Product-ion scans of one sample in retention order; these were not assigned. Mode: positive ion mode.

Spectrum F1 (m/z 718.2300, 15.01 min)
abundant: [431.077, 668.998, 683.097]
less abundant: [357.106, 373.114, 429.096, 430.110, 445.038, 446.129, 447.086]

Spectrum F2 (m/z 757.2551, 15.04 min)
abundant: [627.639, 696.965, 735.983, 738.612, 739.794]
less abundant: [313.096, 320.123, 515.309, 643.099, 683.585]

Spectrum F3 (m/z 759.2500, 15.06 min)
abundant: [184.124, 699.666, 741.589]
less abundant: [251.313, 283.306, 571.636, 681.432, 685.384, 710.529, 740.508]

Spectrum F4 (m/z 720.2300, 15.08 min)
abundant: [431.067, 433.073, 671.189, 685.134]
less abundant: [357.143, 430.113, 432.165, 447.081, 449.107, 670.569]

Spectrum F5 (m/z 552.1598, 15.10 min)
abundant: [281.052, 299.062, 440.207]
less abundant: [149.045, 237.080, 383.140, 384.144, 415.037, 439.203, 496.269]

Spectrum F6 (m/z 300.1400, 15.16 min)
abundant: [282.163, 283.163]
less abundant: [123.045, 126.142, 240.099, 251.175, 256.084, 258.181, 265.074, 272.182]

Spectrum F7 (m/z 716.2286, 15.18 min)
abundant: [237.080, 355.070]
less abundant: [149.045, 223.064, 281.051, 285.010, 299.062, 341.018, 359.029, 429.089]

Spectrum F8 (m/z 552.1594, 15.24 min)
abundant: [281.051, 299.062, 415.037]
less abundant: [149.045, 221.085, 341.018, 503.108]
low abundance: [147.066, 344.977, 359.029]

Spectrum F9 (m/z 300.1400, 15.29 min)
abundant: [282.267, 283.182]
less abundant: [176.838, 195.211, 240.209]
low abundance: [152.076, 171.118, 222.263, 239.023, 258.035]

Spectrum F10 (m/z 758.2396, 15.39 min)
abundant: [149.045, 184.074, 297.046, 355.070]
less abundant: [221.085, 281.051, 341.018, 359.030, 415.037, 460.952]

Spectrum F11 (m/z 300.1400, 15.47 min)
abundant: [240.081, 282.159, 283.212]
less abundant: [168.009, 200.144, 215.973, 245.027, 258.097, 270.114]
low abundance: [237.943]

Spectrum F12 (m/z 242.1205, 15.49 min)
abundant: [182.025, 223.943]
less abundant: [98.000, 139.054, 169.113, 172.087, 199.077, 225.109]
low abundance: [80.997, 129.954]

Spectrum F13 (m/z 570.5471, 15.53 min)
abundant: [272.250]
less abundant: [135.054, 225.107, 254.226, 328.284, 496.483, 553.338]
low abundance: [149.060, 271.264, 552.253]

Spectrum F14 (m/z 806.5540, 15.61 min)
abundant: [661.431]
less abundant: [660.486, 706.447, 760.527]
low abundance: [184.009, 662.464, 690.397, 788.430]

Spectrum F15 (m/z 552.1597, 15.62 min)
abundant: [281.051, 299.062, 415.037]
less abundant: [149.045, 221.085, 341.018, 503.108]
low abundance: [147.066, 344.977, 359.029]

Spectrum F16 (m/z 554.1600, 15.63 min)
abundant: [149.045, 281.051, 283.049, 299.062, 301.060, 417.035]
less abundant: [282.052, 300.063, 343.015, 505.106]

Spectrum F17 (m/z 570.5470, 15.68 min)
abundant: [272.218]
less abundant: [225.091, 254.284, 328.227, 496.518, 514.213, 553.335]
low abundance: [135.041, 149.099, 271.230]

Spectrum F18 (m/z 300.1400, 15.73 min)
abundant: [282.208, 283.273]
less abundant: [168.015, 215.047, 232.167, 240.203, 241.113, 257.033, 266.190, 272.308]

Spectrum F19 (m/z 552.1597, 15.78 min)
abundant: [281.051, 299.062, 415.037]
less abundant: [149.045, 221.084, 341.018, 503.108]
low abundance: [147.066, 344.976, 359.030]

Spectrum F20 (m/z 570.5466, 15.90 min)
abundant: [272.314]
less abundant: [225.187, 254.305, 328.349, 496.528]
low abundance: [123.032, 135.047, 137.143, 149.074, 553.447]

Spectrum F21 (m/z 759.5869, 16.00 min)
abundant: [699.425, 741.528]
less abundant: [183.986, 281.155, 282.060, 697.421, 700.314, 701.414, 713.702, 742.512]

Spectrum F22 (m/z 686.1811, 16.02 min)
abundant: [223.064, 281.052, 355.070]
less abundant: [225.043, 285.010, 299.062, 341.018, 359.029, 429.089]
low abundance: [668.439]

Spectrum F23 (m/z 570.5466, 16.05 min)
abundant: [272.321]
less abundant: [135.033, 225.155, 254.289, 328.364, 496.527]
low abundance: [120.998, 123.072, 149.055, 172.059]

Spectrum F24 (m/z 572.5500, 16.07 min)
abundant: [272.290, 273.308]
less abundant: [135.053, 225.171, 226.194, 254.300, 255.299, 328.325, 329.323, 497.477]

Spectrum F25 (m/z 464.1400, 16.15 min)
abundant: [343.016, 361.026]
less abundant: [149.045, 341.019, 342.017, 359.029, 360.030, 431.087]
low abundance: [147.066, 151.042]

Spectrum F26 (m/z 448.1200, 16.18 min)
abundant: [344.016, 362.027]
less abundant: [149.045, 151.042, 342.019, 343.015, 360.029, 361.027]
low abundance: [150.044, 327.985]

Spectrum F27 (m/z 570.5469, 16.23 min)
abundant: [272.203]
less abundant: [135.005, 225.125, 254.265, 328.284, 496.523, 553.323]
low abundance: [121.046, 122.981, 371.127]

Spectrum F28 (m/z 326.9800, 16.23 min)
abundant: [326.985]
low abundance: [310.962, 311.960]

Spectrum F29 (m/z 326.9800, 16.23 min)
abundant: [250.990, 309.240]
less abundant: [121.014, 133.069, 138.967, 167.101, 177.161, 242.135, 267.248, 281.286]

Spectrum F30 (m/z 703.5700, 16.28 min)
abundant: [184.024]
less abundant: [185.026, 186.027, 685.623]
low abundance: [684.556]

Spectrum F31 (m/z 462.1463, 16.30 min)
abundant: [342.018, 360.029]
less abundant: [149.045, 341.020, 359.029, 430.089]
low abundance: [147.066, 150.045, 324.973, 446.104]

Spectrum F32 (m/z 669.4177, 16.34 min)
abundant: [499.239, 555.303]
less abundant: [101.084, 116.998, 139.095, 179.854, 324.953, 340.994, 611.370, 630.032]

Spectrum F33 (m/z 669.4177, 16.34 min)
abundant: [611.409]
less abundant: [544.399, 545.486, 626.475, 651.475]
low abundance: [311.340, 357.116, 465.336, 609.346, 652.771]

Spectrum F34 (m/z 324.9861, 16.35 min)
abundant: [307.302]
less abundant: [224.281, 267.278, 272.197, 288.283, 289.156, 293.167, 306.163, 308.216]
low abundance: [265.188]

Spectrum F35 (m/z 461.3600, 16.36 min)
abundant: [141.075, 155.131, 289.106, 303.158]
less abundant: [85.108, 99.089, 113.089, 149.033, 307.201, 321.217]

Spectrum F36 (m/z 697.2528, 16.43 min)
abundant: [516.491, 638.405]
less abundant: [517.486, 534.504, 576.239, 679.627]
low abundance: [535.479, 641.380, 678.867, 680.299]

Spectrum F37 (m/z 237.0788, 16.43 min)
abundant: [104.077, 219.231]
less abundant: [111.108, 113.064, 141.134, 166.100, 177.054, 191.200, 207.255, 208.932]

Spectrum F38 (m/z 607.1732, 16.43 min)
abundant: [163.061, 237.080]
less abundant: [149.045, 181.071, 221.085, 225.043, 281.052, 299.062, 311.098]
low abundance: [207.033]

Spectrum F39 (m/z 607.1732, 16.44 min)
abundant: [162.954, 236.988, 311.019, 384.991]
low abundance: [132.941, 148.943, 180.920, 280.943, 354.980, 429.066]

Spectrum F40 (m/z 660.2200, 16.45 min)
abundant: [237.080, 238.080, 239.076]
less abundant: [240.077, 241.073]
low abundance: [163.061, 165.057, 311.098, 313.096, 315.092]

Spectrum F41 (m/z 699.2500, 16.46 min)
abundant: [411.220, 511.286, 518.496, 569.136, 597.212, 612.420, 640.419, 641.183, 682.025, 691.279]

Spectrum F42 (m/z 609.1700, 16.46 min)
abundant: [163.061]
less abundant: [149.045, 165.057, 181.071, 225.043, 237.080, 238.080, 239.076, 281.051, 283.048]

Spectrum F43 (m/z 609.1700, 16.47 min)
abundant: [162.954, 237.022, 239.029, 311.044, 313.037, 387.029]
less abundant: [238.042, 312.052, 385.023, 386.094]

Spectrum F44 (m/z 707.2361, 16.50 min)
abundant: [648.568, 689.473]
less abundant: [184.021, 322.345, 621.855, 633.422, 647.565, 651.297, 661.132, 698.645]

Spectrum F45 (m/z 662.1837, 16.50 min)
abundant: [613.113]
less abundant: [612.350, 662.179]
low abundance: [237.155, 238.239, 239.130, 240.042, 240.997, 611.309]

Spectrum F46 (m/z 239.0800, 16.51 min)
abundant: [133.136, 221.068]
less abundant: [89.025, 153.131, 166.088, 179.197, 197.118, 203.254]
low abundance: [181.005, 195.111]

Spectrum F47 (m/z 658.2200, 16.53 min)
abundant: [237.080]
less abundant: [238.080, 239.076]
low abundance: [163.060, 311.098, 312.099, 313.096]

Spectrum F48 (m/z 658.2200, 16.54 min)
abundant: [609.073]
less abundant: [236.992, 608.404]
low abundance: [237.988, 238.995, 607.270]

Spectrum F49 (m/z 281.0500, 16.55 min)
abundant: [207.042, 263.179]
less abundant: [123.057, 150.008, 193.087, 205.041, 206.093, 235.164, 239.029, 264.017]

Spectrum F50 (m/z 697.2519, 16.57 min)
abundant: [516.425, 638.400, 680.051]
less abundant: [413.261, 517.548, 518.548, 535.375, 598.578, 624.463, 641.317]

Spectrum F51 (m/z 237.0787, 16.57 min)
abundant: [104.096, 219.168]
less abundant: [89.114, 122.913, 173.126, 179.224, 183.160, 191.140, 223.138]
low abundance: [208.266]

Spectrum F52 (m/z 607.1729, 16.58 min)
abundant: [163.061, 237.079]
less abundant: [149.045, 181.071, 221.084, 225.043, 281.051, 299.062, 311.098]
low abundance: [207.032]

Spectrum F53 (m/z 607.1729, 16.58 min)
abundant: [162.934, 236.984, 311.018, 385.001]
low abundance: [132.996, 148.994, 180.900, 206.919, 280.949, 551.247]

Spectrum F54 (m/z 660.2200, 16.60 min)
abundant: [237.080, 238.080, 239.076]
less abundant: [240.077, 241.073]
low abundance: [163.061, 165.058, 311.098, 312.102, 313.096]

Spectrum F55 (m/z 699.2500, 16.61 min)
abundant: [355.050, 356.086, 577.872]
less abundant: [297.219, 493.229, 504.031, 596.086, 612.315, 639.498, 681.519]

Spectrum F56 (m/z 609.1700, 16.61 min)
abundant: [163.061]
less abundant: [149.045, 165.057, 181.071, 225.043, 237.080, 238.081, 239.077, 281.051, 311.099]

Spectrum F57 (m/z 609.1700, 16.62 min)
abundant: [162.989, 237.059, 239.032, 311.071, 387.126]
less abundant: [164.111, 238.040, 312.168, 313.058, 385.111]

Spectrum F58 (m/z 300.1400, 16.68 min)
abundant: [282.127, 283.260]
less abundant: [168.169, 176.207, 231.220, 236.150, 240.292, 256.286, 273.983]
low abundance: [237.182]

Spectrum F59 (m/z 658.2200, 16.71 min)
abundant: [237.080]
less abundant: [238.080, 239.076]
low abundance: [163.061, 311.099, 312.101, 313.095]

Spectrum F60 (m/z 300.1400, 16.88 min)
abundant: [282.293, 283.068]
less abundant: [124.063, 126.058, 127.014, 195.097, 204.098, 241.144, 254.243, 265.298]

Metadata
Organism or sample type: Homo sapiens
Acquired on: LTQ Velos ETD
Run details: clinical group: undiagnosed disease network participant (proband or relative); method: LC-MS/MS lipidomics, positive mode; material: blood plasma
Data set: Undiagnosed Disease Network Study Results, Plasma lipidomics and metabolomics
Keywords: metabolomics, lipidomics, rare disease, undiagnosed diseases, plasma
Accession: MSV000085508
